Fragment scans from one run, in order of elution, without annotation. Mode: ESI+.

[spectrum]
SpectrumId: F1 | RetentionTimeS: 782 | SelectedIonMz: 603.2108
mz	Rel. Int.
97.0274	32
135.0850	31
175.1103	35
209.0302	31
212.1612	40
255.1040	47
256.1070	32
283.1003	95
476.2263	31
505.2974	35
525.1856	58
549.1841	31
567.1831	100
601.2209	33

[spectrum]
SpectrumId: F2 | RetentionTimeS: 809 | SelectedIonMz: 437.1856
mz	Rel. Int.
163.0599	28
198.0594	36
210.0638	40
211.0763	54
221.0545	28
223.0704	51
224.0813	39
227.0656	30
299.2652	42
311.0377	28
317.1205	100
420.2196	31
421.1437	29
421.3681	37

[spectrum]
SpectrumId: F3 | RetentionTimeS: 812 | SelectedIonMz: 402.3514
mz	Rel. Int.
283.2620	100
284.2646	23

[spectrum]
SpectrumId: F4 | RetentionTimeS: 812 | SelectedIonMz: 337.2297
mz	Rel. Int.
147.1173	3
173.9588	3
182.1570	3
187.1006	3
213.9540	3
236.1561	3
239.1602	12
240.1583	11
245.0939	3
273.7915	3
280.3478	4
320.9259	3
335.2091	6
337.2341	100

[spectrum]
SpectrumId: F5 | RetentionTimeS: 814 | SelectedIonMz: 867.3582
mz	Rel. Int.
333.1201	8
344.7462	6
453.1648	100
453.4218	6
454.1668	24
456.1836	11
465.1302	7
592.2568	6
620.1730	6
630.2657	7
657.3940	6
726.8514	6
735.3922	7
821.3114	8

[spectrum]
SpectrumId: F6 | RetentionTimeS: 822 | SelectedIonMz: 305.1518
mz	Rel. Int.
109.0705	5
122.0636	5
124.0418	6
124.0751	5
152.0712	5
171.1092	5
175.1500	5
192.0937	5
197.8632	7
245.0595	5
269.0695	5
303.0499	5
303.1354	66
305.1563	100

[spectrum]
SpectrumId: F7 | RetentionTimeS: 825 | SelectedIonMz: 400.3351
mz	Rel. Int.
66.0404	8
110.0996	7
142.0581	7
185.1139	7
257.0775	7
273.7326	6
283.2626	100
284.2635	30
285.2781	12
317.1079	8
361.1790	6
373.7809	6
381.2996	8
384.7891	7

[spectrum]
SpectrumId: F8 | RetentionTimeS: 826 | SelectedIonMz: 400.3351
mz	Rel. Int.
272.1999	4
275.9034	4
283.2631	100
284.2649	27
285.2643	4
374.0427	4
380.7278	5
397.3204	8
398.3335	7

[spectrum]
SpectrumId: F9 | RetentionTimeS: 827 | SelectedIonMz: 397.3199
mz	Rel. Int.
200.8421	11
227.0754	12
241.1526	10
260.9824	10
261.1239	9
268.3030	9
283.2624	100
284.2778	10
300.0546	10
349.1763	9
368.4323	10
369.1929	9
395.1100	9
397.3236	27

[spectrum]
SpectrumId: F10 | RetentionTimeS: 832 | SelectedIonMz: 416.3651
mz	Rel. Int.
119.0828	39
153.0864	28
167.1104	26
251.2391	28
281.9062	32
297.2761	100
298.2770	34
298.3296	27
327.8695	26
349.1819	25
371.2285	25
372.1088	25
394.3901	25
395.3651	26

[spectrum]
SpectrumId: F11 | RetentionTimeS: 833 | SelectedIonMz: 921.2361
mz	Rel. Int.
164.9280	59
213.0900	49
215.0996	53
241.0878	100
417.0509	71
589.0394	41
633.1763	40
643.6313	45
677.9958	62
789.9796	66
811.2227	47
831.2148	44
905.2590	42
921.2454	69

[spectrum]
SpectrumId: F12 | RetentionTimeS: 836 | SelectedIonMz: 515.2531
mz	Rel. Int.
94.0800	97
184.0606	72
184.0758	71
211.9498	71
213.0524	78
222.9047	72
228.8875	74
243.1036	93
292.0648	78
337.0471	72
400.0825	100
405.0984	81
483.3241	76
510.3887	78

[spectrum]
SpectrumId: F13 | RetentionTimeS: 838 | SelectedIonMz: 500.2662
mz	Rel. Int.
107.0860	33
133.0993	36
152.0808	35
164.0111	100
197.0828	32
269.8765	32
307.0590	33
337.2718	57
435.3179	35
437.2052	35
457.2339	71
458.2465	65
497.3007	55
498.3807	49

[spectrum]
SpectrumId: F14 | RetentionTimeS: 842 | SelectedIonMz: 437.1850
mz	Rel. Int.
155.0826	11
197.0581	12
218.7697	11
237.0878	10
239.1816	10
259.0885	15
299.8853	11
301.3036	12
317.1259	11
409.1624	10
421.3634	25
422.3707	14
432.8836	12
437.1916	100

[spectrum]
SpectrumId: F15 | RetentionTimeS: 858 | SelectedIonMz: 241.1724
mz	Rel. Int.
80.8726	10
93.0674	6
95.0925	7
127.9650	8
134.0978	8
140.9785	7
149.0526	8
157.1019	6
168.1128	6
174.0035	6
179.1395	7
211.1134	6
239.1537	12
241.1757	100

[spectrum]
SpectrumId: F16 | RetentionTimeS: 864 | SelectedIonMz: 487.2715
mz	Rel. Int.
148.0408	11
188.8960	9
200.1964	9
251.1056	11
255.1334	100
256.1375	12
256.2003	11
263.1795	9
273.1460	12
274.1416	9
280.2274	8
286.0885	8
338.1366	8
453.3784	11

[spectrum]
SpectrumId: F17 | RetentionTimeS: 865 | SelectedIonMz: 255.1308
mz	Rel. Int.
116.9118	5
123.1146	5
137.0360	5
140.1052	4
141.0917	5
145.0483	5
195.1400	4
195.9068	4
213.9178	7
217.0391	4
231.9320	7
238.7289	5
239.9329	4
255.1345	100

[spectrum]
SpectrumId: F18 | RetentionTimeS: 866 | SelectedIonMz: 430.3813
mz	Rel. Int.
141.1617	7
202.1585	8
203.1445	8
269.1837	10
311.2929	65
312.2900	33
315.8436	7
340.9534	9
363.0839	7
371.2989	7
407.0273	7
409.3919	7
428.2531	8
430.3855	100

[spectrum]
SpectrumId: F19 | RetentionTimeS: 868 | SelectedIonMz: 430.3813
mz	Rel. Int.
311.2924	100
312.2977	21
313.2943	5

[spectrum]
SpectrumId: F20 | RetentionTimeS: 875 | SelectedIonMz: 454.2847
mz	Rel. Int.
94.9604	9
155.0628	9
223.1335	8
225.9370	8
255.1420	8
282.2762	17
304.7475	9
313.2746	100
314.2756	13
362.7578	8
383.2053	10
427.3688	9
436.2832	22
452.3097	9

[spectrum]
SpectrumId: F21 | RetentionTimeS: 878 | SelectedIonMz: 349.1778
mz	Rel. Int.
95.0884	4
138.0537	4
183.0766	5
206.8747	4
224.2735	4
249.2049	4
249.9879	4
279.8277	4
291.2284	4
296.3215	4
302.3719	4
307.1389	4
317.2315	4
349.1818	100

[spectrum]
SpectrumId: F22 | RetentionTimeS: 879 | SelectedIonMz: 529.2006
mz	Rel. Int.
105.0813	14
117.0683	12
155.0680	12
229.1438	13
238.1177	29
260.1062	17
292.0938	100
293.1039	22
294.0980	19
296.1202	12
498.2900	13
525.2857	13
526.6094	12
527.5827	12

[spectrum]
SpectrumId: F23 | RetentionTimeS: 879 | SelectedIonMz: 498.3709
mz	Rel. Int.
72.0102	4
129.0730	5
144.0986	5
162.1127	5
184.0686	10
206.2545	4
236.1492	100
237.1547	16
238.1770	5
313.2736	5
340.7446	5
421.1628	5
480.3634	9
496.3546	8

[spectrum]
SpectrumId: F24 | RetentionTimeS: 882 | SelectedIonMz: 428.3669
mz	Rel. Int.
106.9933	7
110.8737	7
121.9624	7
123.1214	7
175.0025	8
195.9891	7
205.1523	7
310.9286	10
311.2930	92
312.2924	35
313.2387	7
407.2966	7
409.3786	10
428.3724	100

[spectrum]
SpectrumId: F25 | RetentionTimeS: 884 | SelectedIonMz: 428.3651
mz	Rel. Int.
141.1558	9
191.0993	7
195.0930	7
206.2114	8
256.9084	7
257.2273	7
291.1847	7
311.1885	7
311.2930	100
311.9228	7
312.0880	7
312.2959	26
313.3128	9
426.2343	7

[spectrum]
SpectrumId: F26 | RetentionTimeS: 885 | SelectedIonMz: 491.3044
mz	Rel. Int.
255.1321	12
256.1422	5
257.1505	100
258.1533	18
259.1482	5
275.1625	15
391.2658	4

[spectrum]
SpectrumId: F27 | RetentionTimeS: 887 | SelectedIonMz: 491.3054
mz	Rel. Int.
100.8983	4
193.0717	5
255.1338	6
257.1500	100
258.1543	18
273.1529	4
275.1576	13
378.1845	4
491.3097	11

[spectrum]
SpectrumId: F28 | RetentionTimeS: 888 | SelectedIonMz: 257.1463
mz	Rel. Int.
97.1020	4
107.0840	4
133.0878	4
160.0166	4
161.1389	5
168.9137	4
182.0925	4
211.2087	4
213.9248	7
241.9382	4
254.9565	4
255.0836	4
255.1311	11
257.1497	100

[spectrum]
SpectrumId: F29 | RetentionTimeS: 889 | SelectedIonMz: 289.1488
mz	Rel. Int.
85.8640	4
86.0670	3
160.1020	3
174.1057	3
177.0283	5
200.0529	3
216.0199	5
231.0181	3
233.0917	48
233.2682	4
236.0886	3
251.1010	4
287.1577	4
289.1530	100

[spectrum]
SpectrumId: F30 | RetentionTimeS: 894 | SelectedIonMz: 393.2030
mz	Rel. Int.
116.9917	57
141.0140	58
151.1179	82
175.1080	57
179.1742	63
268.1812	57
279.0864	76
325.0180	69
349.1280	60
349.2731	63
353.7510	58
390.3022	67
391.2318	100
391.3409	86

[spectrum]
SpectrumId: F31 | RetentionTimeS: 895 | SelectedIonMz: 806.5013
mz	Rel. Int.
165.8752	73
180.9797	96
318.2042	77
361.8035	81
390.2864	77
434.7205	75
459.1995	75
465.8084	83
495.7692	89
513.0726	81
708.5092	77
744.9109	79
800.9387	100
804.5740	87

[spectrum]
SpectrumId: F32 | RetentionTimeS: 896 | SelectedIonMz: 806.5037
mz	Rel. Int.
146.9702	8
184.0694	9
301.1866	8
310.0451	12
389.8973	10
439.2265	8
460.2238	9
460.2964	8
510.4252	10
654.3049	7
668.0975	7
735.8723	8
798.0687	10
806.5109	100

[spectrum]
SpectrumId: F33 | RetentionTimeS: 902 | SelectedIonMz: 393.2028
mz	Rel. Int.
147.1151	40
153.0076	41
211.1454	45
237.1086	50
261.1017	49
261.1371	47
295.1016	50
323.1032	100
324.0981	47
324.1326	49
333.1892	44
334.1126	41
345.0827	43
390.9870	73

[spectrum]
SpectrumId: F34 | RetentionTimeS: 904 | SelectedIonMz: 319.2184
mz	Rel. Int.
113.0957	6
115.0087	7
120.8878	6
168.9344	6
214.1636	6
257.7832	6
278.8933	7
285.7590	6
290.1666	7
301.0274	7
301.2162	9
302.2214	11
303.2208	8
319.2225	100

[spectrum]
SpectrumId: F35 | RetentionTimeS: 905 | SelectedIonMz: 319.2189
mz	Rel. Int.
135.0328	3
142.0628	3
155.9190	3
180.1531	3
241.1710	3
244.9847	3
260.1224	3
293.2054	3
295.1031	3
301.2119	16
302.2106	5
313.2562	3
316.9766	3
319.2219	100

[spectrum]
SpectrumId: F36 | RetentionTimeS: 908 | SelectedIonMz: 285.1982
mz	Rel. Int.
54.9436	39
111.1191	41
132.9939	50
133.0834	100
135.0006	41
147.0837	43
163.9175	47
198.8530	39
210.9458	42
247.8563	43
269.1711	48
277.7348	41
277.9339	53
283.1810	55

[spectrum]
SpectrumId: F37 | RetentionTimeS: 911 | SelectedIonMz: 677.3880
mz	Rel. Int.
151.0420	98
194.1489	80
253.1198	78
335.3175	78
365.8047	75
386.1764	85
397.1382	93
418.2876	76
449.2212	87
450.2087	76
473.8024	100
474.7947	76
540.6639	80
641.0992	100

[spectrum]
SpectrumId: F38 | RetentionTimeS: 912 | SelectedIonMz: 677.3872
mz	Rel. Int.
205.1122	82
245.1091	72
309.1409	75
337.1436	100
348.2019	84
382.0682	100
389.0167	82
413.1859	91
450.2266	75
463.9622	75
525.1339	77
565.0010	79
619.3441	88
638.9835	74

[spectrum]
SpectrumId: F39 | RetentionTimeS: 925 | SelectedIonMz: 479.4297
mz	Rel. Int.
105.1035	17
125.1105	13
179.1952	13
202.9686	14
226.1463	15
321.3248	32
323.3243	18
350.1956	12
350.7098	14
421.3586	43
422.3590	27
423.3844	14
461.4265	100
462.4271	20

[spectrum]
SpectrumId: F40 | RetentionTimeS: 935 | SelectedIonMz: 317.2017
mz	Rel. Int.
125.0658	9
189.0411	8
191.0634	7
219.0995	6
262.1506	9
268.7561	7
269.0531	6
292.7488	9
293.0588	9
298.0854	7
315.1542	48
315.2284	8
317.2052	100

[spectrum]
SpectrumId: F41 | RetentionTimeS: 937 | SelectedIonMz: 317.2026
mz	Rel. Int.
129.0209	25
131.1662	23
132.9663	32
152.1006	27
175.0159	27
189.0092	22
242.9735	28
255.1538	26
262.1574	27
264.0072	29
277.2108	22
297.0043	23
315.1570	100
315.2212	36

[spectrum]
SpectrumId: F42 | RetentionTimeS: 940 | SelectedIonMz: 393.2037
mz	Rel. Int.
124.9455	9
191.1017	9
209.1165	8
221.1339	10
295.1098	8
295.1372	8
300.9234	8
347.3147	9
348.8632	8
351.1420	7
352.1423	9
360.7737	8
375.2246	7
393.2077	100

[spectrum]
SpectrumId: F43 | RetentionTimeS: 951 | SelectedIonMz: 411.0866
mz	Rel. Int.
140.1076	8
164.9840	9
191.1678	9
195.1316	8
201.1578	8
217.1857	16
275.2124	9
297.2920	9
363.7590	9
371.1592	8
372.1710	8
387.2286	8
409.3754	15
411.0922	100

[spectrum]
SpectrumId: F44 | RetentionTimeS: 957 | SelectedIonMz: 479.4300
mz	Rel. Int.
74.9531	10
97.0433	10
125.1051	10
193.1105	10
225.1369	17
290.2550	10
321.3268	18
421.3531	30
422.3634	9
461.2721	10
461.4277	100
462.4218	26
477.4240	10
479.4352	89

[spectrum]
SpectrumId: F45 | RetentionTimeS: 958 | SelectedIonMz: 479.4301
mz	Rel. Int.
125.1061	25
217.0573	23
281.9902	23
321.3185	44
421.3577	33
422.3711	23
423.3702	33
424.9784	20
434.9004	19
461.4273	100
462.2417	24
462.4256	74
463.4393	25
477.4138	29

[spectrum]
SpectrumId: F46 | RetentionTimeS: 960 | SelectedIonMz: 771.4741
mz	Rel. Int.
184.0732	8
269.0341	6
359.2455	7
512.5007	7
529.3719	6
535.3419	6
566.9061	7
712.2499	7
718.9265	6
728.2637	6
735.2360	6
739.9063	6
755.6682	6
771.4848	100

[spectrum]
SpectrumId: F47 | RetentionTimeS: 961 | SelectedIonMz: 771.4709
mz	Rel. Int.
199.0943	100
301.1296	85
323.1476	90
367.9511	81
430.9091	88
452.3245	81
459.4256	79
462.8277	79
468.2299	79
496.3633	88
525.7324	79
566.1428	85
662.8038	83
714.8809	85

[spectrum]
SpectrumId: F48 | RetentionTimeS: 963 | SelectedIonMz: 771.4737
mz	Rel. Int.
184.0692	50
240.9176	59
264.0167	56
291.1778	53
301.1380	100
345.2375	71
349.1835	60
357.8617	69
389.1192	55
430.9127	58
439.7644	56
449.2985	51
518.2699	55
757.3310	50

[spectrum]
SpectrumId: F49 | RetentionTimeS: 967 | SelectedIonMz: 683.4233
mz	Rel. Int.
141.9585	3
158.9534	3
185.0751	3
301.1381	3
311.2936	3
410.3513	3
411.3962	3
539.9099	3
633.2467	3
643.4700	3
676.3485	3
679.5149	3
681.4380	3
683.4329	100

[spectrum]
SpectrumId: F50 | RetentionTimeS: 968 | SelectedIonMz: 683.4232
mz	Rel. Int.
158.9631	2
186.0916	2
234.8698	2
267.1138	2
282.0495	2
284.2230	2
366.1201	2
570.5449	2
583.6166	2
613.3580	3
617.4383	2
630.1790	2
681.8867	3
683.4329	100

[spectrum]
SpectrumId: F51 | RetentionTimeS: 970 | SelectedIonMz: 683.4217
mz	Rel. Int.
149.0961	70
310.3145	83
337.2260	80
407.2583	97
408.2794	68
416.8677	75
425.1128	72
527.2388	85
562.7043	72
563.3419	68
583.3382	100
623.4374	82
655.5008	83
679.4882	82

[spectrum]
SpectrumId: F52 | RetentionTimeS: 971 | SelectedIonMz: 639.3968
mz	Rel. Int.
226.9455	54
257.1508	66
295.0555	53
303.8067	59
370.8044	54
372.8385	59
401.3175	54
462.7373	52
529.2655	54
533.8083	62
553.3036	100
595.0637	55
628.7666	54
637.4461	59

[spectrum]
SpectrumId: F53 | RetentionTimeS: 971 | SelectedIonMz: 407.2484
mz	Rel. Int.
109.0952	9
121.1001	8
168.0714	8
196.0838	9
197.1303	8
261.2459	8
285.2578	9
301.1966	8
301.2588	10
342.3036	8
370.2029	8
389.3232	9
405.0262	9
407.2544	100

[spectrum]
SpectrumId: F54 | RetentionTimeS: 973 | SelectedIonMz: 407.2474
mz	Rel. Int.
107.9591	92
109.0995	94
173.0832	81
175.1449	72
191.1791	89
239.1447	77
269.1187	77
271.2452	91
279.0464	76
333.1380	76
341.2166	96
366.4256	68
372.1167	85
399.9634	100

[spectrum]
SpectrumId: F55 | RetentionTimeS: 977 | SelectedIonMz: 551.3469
mz	Rel. Int.
186.0811	30
199.0578	39
226.0808	26
244.2254	33
252.2498	26
263.1574	25
277.2142	25
308.8476	30
372.8581	33
396.4445	29
399.1717	30
465.2411	100
492.7780	30
538.6205	30

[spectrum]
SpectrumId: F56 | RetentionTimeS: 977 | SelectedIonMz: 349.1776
mz	Rel. Int.
130.9520	5
152.8428	4
156.8800	4
157.1094	4
159.0814	4
194.9763	4
197.9390	5
259.1978	4
265.8830	5
306.0279	4
319.8110	4
347.0633	5
347.2512	8
349.1824	100

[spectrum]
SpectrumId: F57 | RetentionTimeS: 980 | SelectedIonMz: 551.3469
mz	Rel. Int.
127.0458	4
132.0315	3
227.1251	5
311.1007	3
391.2463	4
414.3484	3
465.2398	6
471.9929	3
482.2747	4
501.1370	4
529.2384	3
532.4573	3
533.2570	3
551.3530	100

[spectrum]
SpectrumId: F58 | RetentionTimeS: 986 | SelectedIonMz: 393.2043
mz	Rel. Int.
155.0825	10
173.0804	11
219.1378	11
226.9612	10
239.0889	11
271.1577	10
297.2268	12
305.9543	11
362.2650	11
378.2652	11
382.2551	11
384.6988	11
391.3232	14
393.2079	100

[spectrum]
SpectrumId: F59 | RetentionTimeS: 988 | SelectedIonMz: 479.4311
mz	Rel. Int.
225.7874	5
225.9040	4
227.1652	6
349.2280	5
365.6750	5
421.3598	9
422.9980	5
423.3801	8
461.4300	42
462.4221	12
463.4182	5
476.3152	5
477.3094	5
479.4360	100

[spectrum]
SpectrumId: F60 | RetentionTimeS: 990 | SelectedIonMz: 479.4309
mz	Rel. Int.
133.1450	10
225.1418	16
235.1047	10
321.3217	17
421.2882	16
421.3611	22
423.3700	15
424.3741	10
441.2968	15
460.9104	10
461.4287	100
462.4221	25
463.4286	10
477.4169	16

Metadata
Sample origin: Peltigera hymenina (lichen)
Acquired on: maXis
Preparation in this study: Lichen surface scraped with a needle, extracted with organic solvent (50:50 acetonitrile/water), analysed by UHPLC on a C18 column with Maxis Q-TOF, positive ESI, data-dependent MS/MS.
Material: lichen surface scrape
Extract: 50:50 acetonitrile/water
Method: UHPLC C18, Maxis Q-TOF, positive ESI
Title: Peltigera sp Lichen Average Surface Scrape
